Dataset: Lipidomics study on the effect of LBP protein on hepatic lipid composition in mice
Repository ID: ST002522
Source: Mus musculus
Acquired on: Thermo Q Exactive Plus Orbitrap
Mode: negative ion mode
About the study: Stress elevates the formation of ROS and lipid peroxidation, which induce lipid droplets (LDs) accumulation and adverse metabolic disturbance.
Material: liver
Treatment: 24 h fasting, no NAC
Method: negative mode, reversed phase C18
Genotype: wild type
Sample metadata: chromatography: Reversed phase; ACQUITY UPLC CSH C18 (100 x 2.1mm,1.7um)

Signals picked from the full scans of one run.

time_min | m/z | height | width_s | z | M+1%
1.24 | 265.1479 | 1.0e6 | 12 | 1 | 14
1.24 | 267.1138 | 9.5e5 | 12 | 1 | 15
1.24 | 474.1980 | 6.6e5 | 11 | 1 | 27
1.24 | 459.2026 | 5.1e5 | 12 | 1 | 29
1.24 | 465.3218 | 3.7e5 | 12 | 1 | 43
1.24 | 309.1709 | 3.5e5 | 12 | 1 | 21
1.24 | 307.1913 | 3.2e5 | 12 | - | -
1.24 | 255.1601 | 2.6e5 | 13 | - | -
1.24 | 377.1372 | 2.4e5 | 10 | - | -
1.24 | 361.1637 | 2.2e5 | 10 | - | -
1.24 | 439.2322 | 2.1e5 | 16 | - | -
1.24 | 463.3068 | 1.8e5 | 17 | - | -
1.24 | 567.2948 | 1.7e5 | 16 | 1 | 56
1.24 | 516.2734 | 1.7e5 | 14 | - | -
1.24 | 532.2677 | 1.5e5 | 12 | - | -
1.24 | 620.3216 | 1.4e5 | 11 | - | -
1.24 | 435.2752 | 1.3e5 | 16 | - | -
1.24 | 513.1222 | 1.3e5 | 11 | - | -
1.24 | 640.2985 | 1.2e5 | 10 | - | -
1.24 | 557.2722 | 1.1e5 | 15 | - | -
1.24 | 357.2646 | 1.0e5 | 16 | - | -
1.24 | 495.2968 | 8.5e4 | 7 | - | -
1.26 | 236.1051 | 1.2e6 | 10 | 1 | 13
1.26 | 239.1286 | 1.1e6 | 11 | 1 | 18
1.26 | 431.1839 | 9.2e5 | 11 | 1 | 21
1.26 | 221.1544 | 6.5e5 | 11 | 1 | 17
1.26 | 257.1757 | 4.8e5 | 14 | 1 | 20
1.26 | 445.2960 | 3.6e5 | 10 | 1 | 39
1.26 | 477.3220 | 2.3e5 | 8 | - | -
1.26 | 497.3489 | 2.0e5 | 15 | - | -
1.26 | 358.2057 | 2.0e5 | 12 | - | -
1.26 | 455.2054 | 1.9e5 | 7 | - | -
1.26 | 281.1754 | 1.7e5 | 10 | - | -
1.26 | 398.2261 | 1.7e5 | 12 | - | -
1.26 | 601.2474 | 1.5e5 | 13 | 1 | 41
1.26 | 604.3264 | 1.5e5 | 12 | - | -
1.26 | 395.1843 | 1.1e5 | 10 | - | -
1.28 | 408.2219 | 4.4e5 | 12 | - | -
1.28 | 220.1464 | 3.3e5 | 10 | - | -
1.28 | 287.2226 | 3.0e5 | 18 | - | -
1.28 | 495.3328 | 1.9e5 | 13 | - | -
1.28 | 588.1759 | 1.9e5 | 10 | - | -
1.28 | 541.2771 | 1.5e5 | 16 | - | -
1.28 | 372.1845 | 1.4e5 | 8 | - | -
1.28 | 469.2964 | 1.1e5 | 11 | - | -
1.28 | 319.1913 | 9.9e4 | 8 | - | -
1.30 | 309.2071 | 1.0e6 | 19 | 1 | 23
1.30 | 517.3174 | 3.9e5 | 19 | - | -
1.30 | 445.1995 | 1.9e5 | 11 | - | -
1.30 | 483.2961 | 1.3e5 | 14 | - | -
1.33 | 384.2214 | 7.4e5 | 12 | 1 | 33
1.33 | 397.2228 | 6.8e5 | 16 | - | -
1.33 | 213.1492 | 4.3e5 | 11 | - | -
1.33 | 397.2002 | 3.8e5 | 11 | 1 | 27
1.33 | 381.2260 | 3.6e5 | 13 | 1 | 24
1.33 | 643.2901 | 1.5e5 | 10 | - | -
1.33 | 473.3271 | 1.3e5 | 19 | - | -
1.33 | 415.2702 | 1.3e5 | 15 | - | -
1.33 | 357.2070 | 1.1e5 | 13 | - | -
1.33 | 243.1964 | 9.5e4 | 19 | - | -
1.33 | 268.1999 | 9.2e4 | 8 | - | -
1.33 | 349.2384 | 8.5e4 | 11 | - | -
1.35 | 666.0603 | 1.4e6 | 13 | 1 | 50
1.35 | 413.1636 | 3.0e5 | 11 | - | -
1.35 | 429.2260 | 2.6e5 | 13 | - | -
1.35 | 356.9141 | 2.6e5 | 14 | - | -
1.35 | 431.2652 | 1.9e5 | 19 | - | -
1.35 | 303.1965 | 1.8e5 | 11 | - | -
1.35 | 339.2443 | 1.3e5 | 9 | - | -
1.35 | 277.1809 | 1.2e5 | 11 | - | -
1.35 | 295.1913 | 9.8e4 | 16 | - | -
1.35 | 402.1139 | 8.9e4 | 8 | - | -
1.37 | 311.1687 | 5.2e5 | 11 | 1 | 24
1.37 | 249.1494 | 3.6e5 | 12 | 1 | 13
1.37 | 621.4015 | 1.7e5 | 8 | - | -
1.37 | 312.0671 | 1.7e5 | 10 | - | -
1.37 | 461.1641 | 1.3e5 | 12 | - | -
1.37 | 249.9776 | 1.1e5 | 18 | - | -
1.37 | 281.2484 | 9.3e4 | 21 | - | -
1.37 | 687.2762 | 8.9e4 | 7 | - | -
1.37 | 560.2997 | 8.7e4 | 9 | - | -
1.39 | 610.3158 | 1.3e6 | 11 | 1 | 36
1.39 | 279.1965 | 5.7e5 | 11 | 1 | 18
1.39 | 324.2001 | 1.8e5 | 9 | - | -
1.39 | 510.2833 | 1.1e5 | 11 | - | -
1.39 | 703.2500 | 1.0e5 | 8 | - | -
1.42 | 265.1233 | 8.3e5 | 9 | 1 | 25
1.42 | 536.2993 | 6.6e5 | 12 | 1 | 32
1.42 | 360.2213 | 5.9e5 | 10 | - | -
1.42 | 432.2213 | 5.5e5 | 12 | 1 | 34
1.42 | 595.2901 | 3.9e5 | 16 | 1 | 32
1.42 | 467.3013 | 2.4e5 | 9 | 1 | 35
1.42 | 421.2239 | 1.9e5 | 27 | - | -
1.42 | 455.3167 | 1.4e5 | 5 | - | -
1.42 | 646.2771 | 1.3e5 | 5 | - | -
1.42 | 379.1218 | 1.1e5 | 7 | - | -
1.42 | 437.1632 | 9.5e4 | 9 | - | -
1.44 | 363.2545 | 1.6e6 | 10 | 1 | 28
1.44 | 434.2372 | 9.9e5 | 19 | 1 | 31
1.44 | 555.2731 | 8.6e5 | 13 | - | -
1.44 | 291.1966 | 5.4e5 | 18 | - | -
1.44 | 269.2121 | 4.0e5 | 15 | - | -
1.44 | 447.3115 | 3.7e5 | 12 | 1 | 27
1.44 | 318.2153 | 3.5e5 | 12 | - | -
1.44 | 333.2070 | 3.1e5 | 26 | - | -
1.44 | 456.1876 | 2.4e5 | 5 | - | -
1.44 | 470.1987 | 1.8e5 | 7 | - | -
1.44 | 552.2731 | 1.2e5 | 9 | - | -
1.44 | 362.8753 | 9.1e4 | 18 | - | -
1.46 | 239.1650 | 1.3e6 | 10 | 1 | 17
1.46 | 285.2070 | 1.2e6 | 10 | - | -
1.46 | 531.2728 | 9.5e5 | 9 | 1 | 30
1.46 | 483.3121 | 8.2e5 | 9 | 1 | 41
1.46 | 215.1649 | 5.9e5 | 6 | - | -
1.46 | 339.2541 | 4.7e5 | 10 | 1 | 25
1.46 | 315.1964 | 4.0e5 | 12 | - | -
1.46 | 405.2264 | 2.5e5 | 7 | - | -
1.46 | 974.6136 | 2.4e5 | 5 | - | -
1.46 | 256.1917 | 2.1e5 | 6 | - | -
1.46 | 630.3048 | 2.0e5 | 7 | - | -
1.46 | 265.1807 | 1.5e5 | 19 | - | -
1.48 | 680.3180 | 1.3e6 | 9 | 1 | 36
1.48 | 696.2924 | 1.3e6 | 8 | 1 | 41
1.48 | 325.1843 | 1.2e6 | 12 | 1 | 24
1.48 | 391.2854 | 1.1e6 | 9 | 1 | 26
1.48 | 359.2228 | 8.7e5 | 25 | - | -
1.48 | 319.1529 | 4.3e5 | 5 | - | -
1.48 | 1129.6477 | 3.9e5 | 5 | - | -
1.48 | 325.2173 | 2.7e5 | 5 | - | -
1.48 | 953.5701 | 2.6e5 | 5 | - | -
1.48 | 602.3030 | 2.4e5 | 7 | - | -
1.48 | 411.2158 | 2.1e5 | 5 | - | -
1.48 | 253.1808 | 2.0e5 | 6 | - | -
1.48 | 448.2475 | 1.5e5 | 6 | - | -
1.50 | 317.2120 | 1.6e6 | 18 | - | -
1.50 | 592.2663 | 1.5e6 | 13 | - | -
1.50 | 726.3093 | 4.7e5 | 5 | - | -
1.50 | 436.2527 | 2.7e5 | 8 | - | -
1.50 | 297.2070 | 2.2e5 | 8 | - | -
1.50 | 365.2697 | 2.2e5 | 5 | - | -
1.52 | 341.2122 | 1.3e6 | 9 | 1 | 27
1.52 | 686.3313 | 1.2e6 | 10 | 1 | 33
1.52 | 395.1532 | 8.8e5 | 10 | - | -
1.52 | 608.2401 | 7.6e5 | 10 | - | -
1.52 | 443.1531 | 4.4e5 | 6 | - | -
1.52 | 441.3120 | 4.2e5 | 6 | - | -
1.55 | 538.2941 | 8.6e5 | 9 | - | -
1.55 | 662.3320 | 5.7e5 | 11 | - | -
1.55 | 283.1913 | 5.3e5 | 21 | - | -
1.55 | 672.2922 | 4.6e5 | 5 | - | -
1.55 | 544.2676 | 3.8e5 | 9 | - | -
1.56 | 524.0578 | 6.7e5 | 9 | - | -
1.56 | 241.1807 | 5.3e5 | 15 | - | -
1.59 | 676.3119 | 1.0e6 | 13 | - | -
1.59 | 341.1794 | 5.9e5 | 13 | - | -
1.59 | 1610.9386 | 4.7e5 | 6 | - | -
1.59 | 364.2494 | 4.4e5 | 9 | - | -
1.61 | 294.2154 | 7.9e5 | 14 | - | -
1.61 | 524.4902 | 5.1e5 | 11 | - | -
1.61 | 1017.5972 | 5.0e5 | 9 | - | -
1.63 | 301.2192 | 1.3e6 | 14 | - | -
1.63 | 345.2432 | 8.3e5 | 18 | - | -
1.63 | 1586.9402 | 7.4e5 | 6 | 1 | 74
1.63 | 416.2920 | 5.8e5 | 10 | - | -
1.63 | 616.3528 | 5.7e5 | 15 | - | -
1.63 | 552.2727 | 5.0e5 | 10 | - | -
1.65 | 568.2666 | 9.8e5 | 22 | - | -
1.65 | 304.2363 | 8.1e5 | 9 | - | -
1.67 | 339.1997 | 1.5e6 | 13 | 1 | 32
1.67 | 652.3124 | 7.2e5 | 10 | - | -
1.67 | 993.5950 | 5.8e5 | 8 | - | -
1.67 | 564.5751 | 5.6e5 | 12 | - | -
1.69 | 744.3485 | 1.2e6 | 15 | 1 | 42
1.69 | 267.1965 | 1.1e6 | 13 | - | -
1.69 | 969.5956 | 5.9e5 | 9 | - | -
1.69 | 455.2652 | 5.9e5 | 10 | - | -
1.71 | 414.2649 | 1.5e6 | 12 | 1 | 30
1.71 | 500.3214 | 1.4e6 | 10 | - | -
1.71 | 393.3124 | 6.4e5 | 13 | - | -
1.71 | 426.2687 | 5.4e5 | 9 | - | -
1.71 | 528.2733 | 3.5e5 | 8 | - | -
1.74 | 977.5649 | 1.6e6 | 10 | 1 | 63
1.74 | 953.5633 | 6.9e5 | 9 | 1 | 57
1.74 | 355.1948 | 6.4e5 | 10 | - | -
1.74 | 500.4827 | 3.0e5 | 6 | - | -
1.74 | 480.2737 | 2.7e5 | 8 | - | -
1.76 | 576.2034 | 1.1e6 | 10 | 1 | 35
1.76 | 297.2433 | 1.0e6 | 16 | - | -
1.76 | 720.3476 | 8.5e5 | 12 | - | -
1.78 | 334.2388 | 4.1e5 | 9 | - | -
1.80 | 525.3654 | 2.7e5 | 8 | - | -
1.82 | 438.2624 | 1.2e6 | 12 | - | -
1.82 | 390.2651 | 1.2e6 | 15 | - | -
1.82 | 544.2659 | 7.5e5 | 20 | - | -
1.82 | 535.3049 | 6.4e5 | 12 | - | -
1.82 | 321.2437 | 3.6e5 | 21 | - | -
1.84 | 552.3310 | 1.5e6 | 11 | 1 | 25
1.84 | 489.2778 | 1.2e6 | 8 | 1 | 20
1.84 | 490.2960 | 8.1e5 | 14 | 1 | 25
1.84 | 243.1962 | 4.1e5 | 12 | - | -
